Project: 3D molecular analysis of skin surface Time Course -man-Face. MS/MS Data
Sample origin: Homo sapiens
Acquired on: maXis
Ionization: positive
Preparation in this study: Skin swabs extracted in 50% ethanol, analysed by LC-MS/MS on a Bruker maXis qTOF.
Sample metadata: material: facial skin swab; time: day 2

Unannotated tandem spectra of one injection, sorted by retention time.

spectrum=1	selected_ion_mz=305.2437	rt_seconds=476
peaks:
305.2446: 100; 139.1479: 23; 218.1286: 21; 248.1372: 21
303.1107: 20; 271.2467: 19; 303.2320: 19; 265.2943: 18
102.0517: 17; 207.0328: 16; 247.8614: 16; 135.0835: 15
163.1578: 15; 303.1765: 15; 275.1647: 13

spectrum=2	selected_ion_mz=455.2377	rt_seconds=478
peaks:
455.2428: 100; 453.2300: 10; 220.1818: 7; 140.0647: 6
328.2330: 6; 414.3106: 6; 147.0054: 6; 307.1569: 6
365.1370: 6; 396.7030: 6; 436.3568: 6; 452.0952: 5
340.2070: 5; 372.2681: 5; 453.3236: 5; 452.3830: 4
381.2964: 4; 256.2691: 4; 394.7274: 4; 207.1126: 4
449.2137: 4; 142.9389: 4; 388.1867: 3; 425.1709: 3
435.2848: 3; 453.2976: 3; 262.9746: 2; 441.3182: 2

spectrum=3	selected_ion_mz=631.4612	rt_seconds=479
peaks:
327.2257: 100; 631.4633: 98; 292.2960: 32; 278.2092: 28
557.3911: 27; 215.1426: 26; 475.3127: 24; 389.2766: 24
615.4347: 24; 353.1572: 23; 104.8692: 22; 328.2257: 22
347.2576: 22; 310.3104: 22; 425.3545: 22; 628.9235: 22
435.2546: 21; 628.6001: 21; 419.3500: 21; 428.3768: 21
464.2008: 21; 611.4523: 21; 207.0892: 20; 447.1900: 20
616.4479: 19; 588.3858: 18; 614.1523: 18; 628.1801: 18

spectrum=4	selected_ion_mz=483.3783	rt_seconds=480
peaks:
481.3599: 100; 483.3755: 69; 90.9715: 24; 151.0725: 22
373.2328: 21; 140.9610: 21; 400.7280: 21; 480.3651: 21
271.2096: 20; 480.6781: 20; 349.2560: 19; 448.6898: 19
466.4250: 19; 480.5516: 17; 481.8090: 16; 481.5731: 16
225.1111: 15; 255.2405: 15; 163.9972: 13; 320.6646: 12
478.5685: 11; 441.9113: 10; 478.2986: 8; 479.7797: 5

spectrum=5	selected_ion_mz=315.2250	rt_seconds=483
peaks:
315.2265: 100; 271.2689: 11; 119.8657: 10; 213.2234: 10
290.2788: 10; 157.1055: 10; 149.0563: 9; 253.2490: 9
268.8783: 9; 254.2655: 9; 272.2693: 8; 230.2194: 8
277.2155: 8; 202.1925: 8; 95.9546: 7; 287.9843: 6
276.8105: 6; 309.9324: 5; 312.3020: 5; 277.1385: 4
283.9690: 3

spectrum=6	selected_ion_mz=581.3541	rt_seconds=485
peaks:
581.3578: 100; 552.0718: 24; 101.0386: 24; 545.3909: 24
124.0904: 23; 544.3502: 23; 315.2365: 22; 425.3718: 22
442.8622: 21; 510.3368: 21; 578.1537: 21; 579.3746: 21
579.3076: 20; 578.4791: 20; 291.2665: 19; 353.2814: 18
565.5414: 16; 316.2327: 16; 325.0997: 15; 578.4121: 11
378.9409: 10; 309.9991: 7; 436.2859: 7; 353.0271: 3

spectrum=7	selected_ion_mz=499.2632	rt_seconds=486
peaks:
226.9486: 100; 381.2755: 97; 497.3615: 71; 438.3119: 62
382.2741: 55; 362.9131: 47; 466.3193: 46; 393.7791: 45
439.3162: 44; 142.9413: 41; 465.2981: 39; 413.2964: 38
466.8236: 38; 467.3120: 37; 496.3279: 35; 467.3464: 34
495.3552: 31; 433.2693: 29; 496.7870: 29; 345.7581: 27
380.9663: 27; 479.4496: 27; 494.2838: 25; 127.0837: 24
184.8890: 24; 186.2283: 23; 395.2734: 23; 337.2146: 22

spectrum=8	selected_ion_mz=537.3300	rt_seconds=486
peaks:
537.3301: 100; 534.3069: 9; 144.9567: 8; 271.2824: 8
231.0872: 7; 265.2194: 7; 535.3382: 7; 257.1494: 7
336.9369: 7; 355.2522: 6; 534.3806: 6; 496.3258: 6
311.2991: 6; 271.1545: 6; 291.1819: 6; 467.2173: 6
526.3457: 5; 332.0846: 5; 236.1308: 5; 339.2974: 5
313.6581: 4; 535.5176: 4; 237.9816: 3

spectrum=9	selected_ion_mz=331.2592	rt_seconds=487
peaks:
331.2617: 100; 247.2344: 18; 263.1131: 18; 311.2961: 17
156.9904: 16; 266.2409: 16; 149.1341: 16; 265.2413: 16
316.3032: 15; 328.1497: 15; 290.2245: 15; 265.2473: 14
309.8868: 14; 275.2233: 11; 295.9042: 11; 296.9287: 7

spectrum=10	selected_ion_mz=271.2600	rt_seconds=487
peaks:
271.2639: 100; 103.0880: 17; 91.9995: 16; 220.7637: 14
177.1649: 13; 140.1140: 12; 215.1896: 12; 121.1002: 12
123.1101: 12; 119.0803: 11; 151.1485: 11; 129.0859: 11
163.1522: 11; 269.1423: 11; 131.1086: 10; 251.2342: 10
125.0967: 10; 158.9620: 10; 115.0813: 10; 149.1389: 9
269.1717: 8; 135.1132: 7; 155.1409: 6; 269.2109: 6
269.0966: 6; 109.1495: 6; 234.2228: 3; 234.9971: 3

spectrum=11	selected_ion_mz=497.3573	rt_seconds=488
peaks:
497.3579: 100; 381.2759: 30; 439.3123: 20; 480.4363: 19
226.9532: 17; 494.8053: 17; 364.8932: 16; 413.3565: 16
395.2868: 15; 351.9245: 15; 481.4250: 15; 292.8718: 15
440.3119: 15; 495.2747: 15; 381.3426: 14; 230.9870: 13
488.5958: 13; 494.3268: 13; 495.3100: 13; 90.9772: 13
209.1510: 13; 413.3002: 13; 315.2265: 12; 442.9666: 12
482.4474: 12; 495.3541: 12; 382.2721: 12; 494.2476: 12

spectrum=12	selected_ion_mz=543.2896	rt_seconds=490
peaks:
543.2949: 100; 142.9356: 17; 169.9562: 14; 200.9607: 13
540.8613: 13; 199.1085: 13; 315.2108: 13; 477.2221: 13
434.4381: 12; 354.6895: 12; 539.8597: 11; 463.3491: 10
405.3557: 10; 525.4281: 10; 300.2858: 9; 301.2073: 9
408.1495: 9; 423.3510: 9; 463.4133: 9; 331.1711: 9
337.9185: 9; 270.8825: 9; 347.1695: 8; 439.3220: 8
352.1826: 8; 302.7118: 7; 541.4428: 7; 341.2430: 7

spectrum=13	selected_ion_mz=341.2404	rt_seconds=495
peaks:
341.2402: 100; 339.2924: 42; 301.1442: 39; 334.2412: 29
154.1308: 29; 235.9831: 27; 283.2678: 26; 225.1794: 25
338.2521: 19; 93.0657: 18; 209.9429: 18; 265.7502: 18
295.8830: 8

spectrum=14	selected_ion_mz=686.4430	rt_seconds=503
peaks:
686.4454: 100; 111.1131: 40; 683.9822: 37; 633.7171: 33
662.0800: 31; 581.6778: 28; 683.0976: 27; 683.9041: 27
664.0326: 26; 245.1647: 26; 221.1342: 25; 129.0502: 25
413.1837: 25; 618.5328: 24; 294.9472: 23; 684.4798: 23
353.2897: 23; 531.3583: 23; 616.4260: 23; 624.3776: 23
481.1950: 22; 546.8386: 22; 672.5271: 22; 683.3972: 22
621.4319: 21; 158.9624: 20; 580.2194: 20; 380.2796: 18

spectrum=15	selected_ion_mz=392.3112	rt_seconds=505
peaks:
392.3149: 100; 321.0897: 27; 349.2606: 26; 349.2946: 25
390.2821: 23; 389.3368: 22; 390.3088: 22; 344.7597: 21
149.0226: 19; 389.2975: 19; 350.2582: 18; 111.9854: 16
146.0948: 16; 389.1876: 16; 332.2660: 15; 182.1417: 14
324.1856: 13; 351.3168: 13; 390.1934: 11; 250.8374: 8

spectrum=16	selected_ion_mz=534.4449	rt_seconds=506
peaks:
534.4523: 100; 531.3696: 50; 465.2242: 46; 419.3832: 40
329.2411: 38; 182.1574: 35; 294.2495: 35; 421.1458: 29
453.4626: 29; 355.0865: 28; 465.3686: 28; 113.1211: 28
517.4469: 28; 203.0679: 26; 399.2317: 26; 243.1798: 25
331.2395: 25; 334.8353: 25; 509.3926: 25; 330.8412: 23
532.3458: 23; 532.8395: 23; 264.9305: 22; 219.2080: 21
226.9496: 20; 362.2140: 20; 466.2277: 19; 469.2580: 19

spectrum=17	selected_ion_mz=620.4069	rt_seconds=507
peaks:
620.4103: 100; 617.3773: 35; 618.4196: 26; 610.0457: 16
618.3766: 15; 554.3644: 14; 617.4290: 14; 600.0001: 14
609.3920: 12; 609.9129: 12; 577.3248: 12; 603.8625: 12
309.1895: 12; 420.8800: 12; 617.4663: 12; 618.8865: 12
337.1149: 11; 445.2729: 11; 617.9115: 11; 481.3457: 10
216.9094: 10; 362.9297: 10; 424.2182: 8

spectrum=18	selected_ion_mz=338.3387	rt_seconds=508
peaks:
338.3380: 100; 329.7737: 33; 275.2711: 27; 299.1548: 25
321.2991: 25; 335.8882: 25; 336.2968: 24; 111.1147: 24
303.3059: 24; 203.1697: 22; 274.1937: 22; 151.0968: 21
335.6876: 21; 268.2610: 19; 336.3333: 19; 139.1073: 18
294.2866: 16; 225.2125: 14; 228.1400: 12; 331.1775: 7

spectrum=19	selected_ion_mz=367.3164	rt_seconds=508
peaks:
365.1295: 100; 254.8971: 88; 367.3193: 88; 365.2691: 83
290.1427: 79; 329.2317: 79; 360.2238: 79; 77.0830: 65
365.2159: 62; 301.2031: 60; 365.2996: 52; 300.2022: 48
301.3551: 31; 300.2332: 13

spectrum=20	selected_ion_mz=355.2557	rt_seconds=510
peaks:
355.2576: 100; 331.3203: 18; 191.1791: 13; 139.1475: 12
350.6671: 12; 193.1573: 11; 165.1205: 11; 314.2850: 11
331.3072: 11; 309.2737: 10; 137.0051: 9; 285.1706: 9
105.0262: 8; 295.2811: 8; 313.2841: 8; 218.9132: 8
219.7444: 8; 327.2919: 7; 334.3326: 6; 337.3380: 6
332.3014: 5; 332.8095: 5; 277.2740: 3; 178.1582: 2

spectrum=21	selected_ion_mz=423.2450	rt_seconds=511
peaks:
356.2610: 100; 355.2517: 82; 421.3345: 52; 315.2313: 47
137.1286: 40; 421.2067: 35; 256.2909: 34; 421.3004: 34
283.2413: 33; 150.1346: 31; 167.0391: 31; 409.3920: 29
340.2944: 28; 360.3675: 28; 323.0998: 27; 329.2824: 25
367.2347: 25; 357.2610: 24; 421.2434: 23; 92.1140: 20
227.2752: 19; 219.8389: 9; 356.9902: 8; 377.7575: 4

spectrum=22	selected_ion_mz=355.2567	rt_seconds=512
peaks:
355.2584: 100; 331.3063: 24; 353.2612: 14; 300.1366: 13
327.2952: 13; 259.0222: 12; 313.2989: 12; 182.0873: 11
147.1136: 11; 293.2802: 11; 332.3120: 11; 318.3448: 11
337.3158: 11; 95.0830: 10; 215.1396: 10; 294.2797: 8
311.2752: 8; 350.6966: 7

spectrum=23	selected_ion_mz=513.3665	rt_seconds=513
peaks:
510.8443: 100; 510.3442: 94; 511.3443: 36; 243.1735: 14
493.9731: 14; 233.1760: 12; 226.9574: 12; 231.1896: 12
216.8393: 12; 467.7500: 12; 347.2839: 12; 115.1111: 11
173.1472: 11; 511.8321: 11; 289.2332: 11; 486.5082: 11
510.5560: 11; 232.1894: 10; 510.9659: 10; 262.7999: 10
311.2263: 10; 509.7473: 10; 298.2297: 10; 356.2650: 10
364.9387: 10; 355.2664: 9; 374.9219: 9; 362.9301: 9

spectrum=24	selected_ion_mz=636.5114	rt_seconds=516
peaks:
636.5161: 100; 226.9531: 61; 430.9148: 44; 577.4263: 36
183.7863: 29; 377.2650: 29; 633.4119: 29; 362.9245: 28
393.3325: 28; 634.4199: 28; 634.9129: 27; 617.7296: 25
158.9657: 23; 217.1943: 23; 518.1038: 23; 633.3547: 23
265.1801: 22; 430.7330: 22; 547.3306: 22; 517.3204: 21
356.6974: 21; 498.9034: 20; 634.8741: 20; 591.3355: 19
604.4263: 19; 246.3091: 19; 409.1591: 19; 506.8446: 19

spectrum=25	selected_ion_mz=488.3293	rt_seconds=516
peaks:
488.3316: 100; 413.3000: 36; 226.9456: 32; 277.1418: 28
411.4933: 27; 221.1336: 27; 271.2329: 26; 284.9224: 26
485.3328: 26; 212.2307: 25; 485.3635: 25; 430.9189: 24
233.1185: 23; 422.1514: 23; 422.3927: 23; 354.8992: 20
485.4073: 19; 450.1672: 19; 352.8886: 18; 271.7117: 14
107.0863: 13; 377.2921: 5; 256.9703: 4; 99.8677: 3

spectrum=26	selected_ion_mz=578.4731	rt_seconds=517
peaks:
578.4732: 100; 575.3996: 17; 574.8746: 15; 442.3340: 13
575.4515: 13; 488.5470: 12; 513.3483: 12; 514.8104: 12
308.9203: 11; 548.2476: 11; 562.5768: 11; 452.4160: 10
531.9390: 10; 226.9483: 9; 299.1619: 9; 559.5927: 9
444.1987: 8; 484.3505: 8; 540.9834: 8; 443.3382: 8
545.0136: 8; 427.9900: 8; 242.9375: 7; 574.2449: 7
576.4504: 7; 394.4380: 7; 571.1157: 6; 533.2297: 2

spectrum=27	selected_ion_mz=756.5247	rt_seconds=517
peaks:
756.5245: 100; 660.4705: 15; 753.6752: 13; 359.2577: 12
480.2288: 12; 694.5449: 10; 736.0762: 9; 679.4637: 8
753.7518: 8; 490.1805: 8; 617.3777: 8; 695.3477: 8
754.0743: 8; 619.3029: 8; 753.5162: 8; 158.9543: 7
430.9101: 7; 216.9096: 7; 226.9423: 7; 474.9355: 7
517.2383: 7; 622.5116: 7; 692.2389: 7; 614.6016: 6
676.8671: 6; 550.2860: 6; 553.4092: 6; 593.3983: 6

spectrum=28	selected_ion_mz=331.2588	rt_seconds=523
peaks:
331.2585: 100; 181.8624: 19; 173.1321: 18; 235.1684: 17
266.2446: 15; 293.2473: 15; 292.1472: 15; 153.1618: 14
329.1605: 14; 239.2329: 13; 207.0010: 12; 144.9735: 11

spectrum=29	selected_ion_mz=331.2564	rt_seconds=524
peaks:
331.2603: 100; 303.1620: 58; 329.1961: 48; 263.1295: 46
329.2401: 43; 120.8833: 41; 293.2571: 38; 255.0094: 33
310.8759: 7; 114.1481: 6

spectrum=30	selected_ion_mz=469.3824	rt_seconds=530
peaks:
469.3853: 100; 226.9571: 6; 169.8053: 4; 451.4298: 4
415.8157: 4; 466.3778: 4; 158.1297: 4; 467.3685: 4
381.1477: 4; 430.7073: 4; 337.1002: 3; 157.1876: 3
323.7905: 3; 455.3031: 3; 452.3437: 3; 463.8449: 3
307.8017: 3; 465.6693: 3; 449.8328: 2; 227.0471: 2
467.8227: 2; 197.0603: 2; 388.0171: 2; 454.0130: 2
466.4118: 2

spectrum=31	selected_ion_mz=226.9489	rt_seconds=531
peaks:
158.9619: 100; 226.9515: 53; 211.1794: 52; 171.1022: 39
186.1303: 35; 175.1455: 32; 211.1245: 28; 114.9575: 25
215.0466: 9; 193.9023: 5

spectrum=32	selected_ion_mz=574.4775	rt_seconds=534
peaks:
574.4758: 100; 214.1496: 55; 243.1794: 40; 429.2808: 32
572.3116: 27; 142.9338: 27; 241.9984: 24; 572.3526: 24
570.7396: 23; 545.3781: 23; 272.2068: 22; 231.1894: 20
572.8527: 20; 329.2354: 19; 503.3681: 19; 571.0535: 19
185.1321: 18; 291.2147: 18; 210.9304: 18; 485.3451: 18
117.0969: 17; 173.1531: 17; 280.2580: 17; 347.2825: 17
252.2760: 16; 539.3594: 16; 570.2595: 16; 372.2402: 16

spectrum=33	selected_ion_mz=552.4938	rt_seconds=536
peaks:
511.2807: 100; 142.9386: 76; 512.2786: 50; 513.2907: 27
550.6183: 18; 529.2870: 17; 424.2629: 17; 263.1383: 16
527.9430: 15; 549.3658: 15; 314.2752: 14; 352.8951: 13
411.8476: 13; 161.1320: 13; 498.8944: 13; 452.6862: 12
508.2646: 12; 261.1050: 12; 280.2577: 12; 373.8967: 12
414.9554: 12; 299.3577: 12; 469.3690: 12; 264.1110: 11
507.0403: 11; 294.9456: 11; 298.3427: 11; 502.3144: 11

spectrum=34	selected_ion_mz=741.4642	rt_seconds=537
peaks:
741.4663: 100; 214.1513: 13; 707.5920: 12; 438.2867: 12
497.2379: 11; 739.4835: 11; 715.4172: 10; 739.5208: 10
429.2911: 10; 187.8391: 9; 721.4614: 9; 730.4758: 9
243.1731: 9; 300.8922: 8; 505.2317: 8; 695.8193: 8
708.9797: 8; 232.9326: 7; 400.8591: 7; 502.9036: 7
647.4962: 7; 375.2837: 7; 472.9290: 7; 585.3721: 7
739.5569: 7; 261.1534: 6; 608.8651: 6

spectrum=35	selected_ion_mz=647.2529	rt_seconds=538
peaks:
232.9089: 100; 647.2554: 70; 164.9176: 56; 579.2740: 30
226.9543: 27; 625.7186: 19; 345.2727: 18; 582.8981: 17
582.3862: 16; 409.8351: 15; 510.2434: 15; 111.0519: 15
243.1982: 15; 407.1601: 14; 278.8970: 14; 233.9150: 14
236.9567: 14; 92.1026: 13; 147.1234: 13; 622.3824: 13
430.8853: 13; 210.9334: 12; 610.9115: 12; 362.9300: 12
580.7063: 12; 547.9960: 12; 115.9580: 11; 607.8899: 11

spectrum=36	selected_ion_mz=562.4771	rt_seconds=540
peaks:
562.4692: 100; 362.9248: 31; 226.9488: 22; 158.9606: 20
560.3894: 20; 430.9113: 17; 254.2398: 13; 497.3935: 12
252.8358: 12; 541.7610: 12; 235.1253: 11; 117.0882: 11
504.9993: 10; 287.1671: 10; 493.2503: 10; 501.9358: 10
425.0221: 9; 515.5962: 9; 541.6499: 9; 543.3929: 9
361.8348: 9; 501.3830: 8; 560.5391: 8; 559.3805: 7

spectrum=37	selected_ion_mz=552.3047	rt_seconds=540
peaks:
511.2810: 100; 142.9378: 91; 512.2814: 38; 513.2787: 13
549.4003: 12; 530.2983: 9; 80.9663: 9; 144.9364: 7
549.4443: 7; 550.7386: 7; 481.2715: 7; 511.1498: 7
481.1798: 7; 550.4867: 7; 529.2894: 6; 201.1605: 6
277.1778: 6; 438.9247: 6; 443.3138: 5; 453.3475: 5
530.0080: 5; 517.2832: 5; 531.3146: 5; 491.2339: 5
512.5457: 5; 550.2857: 5; 352.8917: 5; 506.0509: 5

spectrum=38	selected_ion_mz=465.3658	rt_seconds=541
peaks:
465.3704: 100; 463.4209: 8; 462.7570: 7; 463.3085: 7
226.9482: 7; 351.0287: 7; 426.1719: 7; 271.9968: 7
201.8952: 6; 348.9398: 6; 463.2498: 5; 463.3618: 5
362.9223: 5; 371.1315: 5; 399.2790: 5; 428.2369: 5
415.4061: 5; 459.4278: 4; 363.3623: 4; 422.2244: 3
257.7650: 3; 422.3348: 3; 352.8059: 2

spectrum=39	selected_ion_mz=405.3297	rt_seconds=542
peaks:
405.3334: 100; 271.9771: 50; 273.1370: 39; 402.7584: 39
403.3658: 39; 293.2429: 38; 403.3300: 37; 291.1947: 35
401.2660: 31; 226.9542: 27; 325.2822: 21

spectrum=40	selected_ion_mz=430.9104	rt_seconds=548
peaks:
226.9512: 100; 428.2289: 10; 294.9381: 10; 353.3034: 9
153.8297: 8; 160.9656: 8; 362.9339: 7; 387.1985: 7
158.9626: 7; 227.9513: 7; 175.1348: 6; 384.2903: 6
428.3154: 6; 429.1685: 6; 227.7737: 5; 429.1025: 5
429.3186: 5; 361.3280: 5; 385.2585: 4; 185.8262: 3

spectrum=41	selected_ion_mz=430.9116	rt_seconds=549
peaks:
226.9499: 100; 429.3180: 12; 121.0387: 7; 362.9039: 7
295.2166: 7; 158.9620: 7; 104.0313: 7; 158.9896: 6
330.2443: 6; 362.9304: 6; 428.3441: 6; 428.1552: 6
319.1521: 5; 333.2701: 5; 333.3112: 5; 429.2101: 5
227.9576: 5; 271.2067: 5; 135.9915: 5; 173.1311: 5
320.8789: 5; 365.8634: 5; 226.8007: 4; 134.8727: 3
240.8391: 3; 229.0884: 3

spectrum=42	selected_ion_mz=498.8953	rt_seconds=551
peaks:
226.9518: 100; 362.9257: 36; 430.9098: 21; 294.9383: 20
433.1525: 13; 227.9570: 13; 158.9645: 11; 497.3555: 10
322.3028: 7; 151.0554: 7; 496.3026: 6; 172.8090: 6
364.9445: 6; 388.8390: 6; 428.3402: 6; 184.8854: 5
320.8589: 5; 371.2544: 5; 432.9247: 5; 464.2871: 5
297.1825: 5; 228.9527: 5; 295.9417: 5; 153.1295: 5
497.3052: 5; 181.0711: 4; 223.2368: 4; 249.9707: 4

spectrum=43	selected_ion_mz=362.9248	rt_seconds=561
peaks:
226.9512: 100; 158.9619: 30; 361.1511: 19; 97.9966: 12
360.3201: 11; 152.1971: 10; 178.9531: 10; 223.1084: 10
252.8829: 10; 361.2742: 10; 361.2153: 9; 229.0093: 6
301.2372: 5; 159.0368: 4; 227.9564: 4

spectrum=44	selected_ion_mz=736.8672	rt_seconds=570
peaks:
733.4643: 100; 733.9728: 34; 430.9112: 33; 226.9543: 29
669.9631: 28; 394.8855: 28; 728.1345: 24; 734.9117: 24
670.2155: 23; 703.8560: 22; 669.4892: 20; 635.9173: 19
319.8140: 19; 710.7582: 19; 696.4463: 18; 703.4442: 18
669.4428: 17; 712.7813: 17; 542.3972: 17; 432.9253: 16
723.8712: 16; 734.4673: 16; 734.9791: 16; 657.4216: 16
694.4046: 16; 601.4749: 15; 122.0085: 15; 586.9688: 15

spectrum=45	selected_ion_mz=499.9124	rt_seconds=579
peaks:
226.9512: 100; 362.9294: 44; 431.9355: 21; 294.9469: 20
227.9607: 19; 158.9631: 16; 498.3058: 12; 214.1252: 11
275.9634: 11; 430.9193: 10; 435.2136: 10; 156.0072: 10
463.2328: 10; 301.2207: 9; 320.8644: 9; 161.0237: 9
364.9159: 9; 480.4858: 8; 80.0164: 8; 363.9249: 8
462.7531: 8; 457.3189: 7; 184.8914: 7; 498.3977: 7
226.2294: 5; 228.0471: 5; 431.2616: 3; 135.9473: 3

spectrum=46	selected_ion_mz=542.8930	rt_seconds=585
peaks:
542.8978: 100; 541.3297: 31; 263.1581: 30; 253.8117: 29
413.3279: 28; 204.7930: 25; 270.2436: 23; 540.3443: 23
270.9789: 22; 388.9353: 22; 522.7025: 21; 540.4245: 21
389.4301: 20; 526.2623: 19; 368.8232: 18; 472.9165: 17
184.8859: 16; 362.9073: 16; 430.9142: 16; 473.3538: 16
504.3960: 14; 406.9474: 14; 378.8900: 13; 280.2281: 10
471.3813: 10; 316.0341: 3

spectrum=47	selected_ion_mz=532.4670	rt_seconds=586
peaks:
532.4700: 100; 362.9254: 23; 226.9496: 22; 430.9016: 19
227.9634: 14; 365.0990: 14; 400.1992: 14; 158.9603: 13
261.1125: 13; 327.0371: 12; 219.2319: 11; 256.0048: 11
530.4768: 10; 367.9301: 10; 460.4149: 10; 465.2073: 10
507.0109: 10; 491.3941: 9; 529.4929: 9; 530.3440: 9
530.6878: 9; 529.3754: 8; 466.2198: 7; 479.7154: 7
505.6539: 7; 373.2557: 7; 447.9240: 6; 230.8936: 5
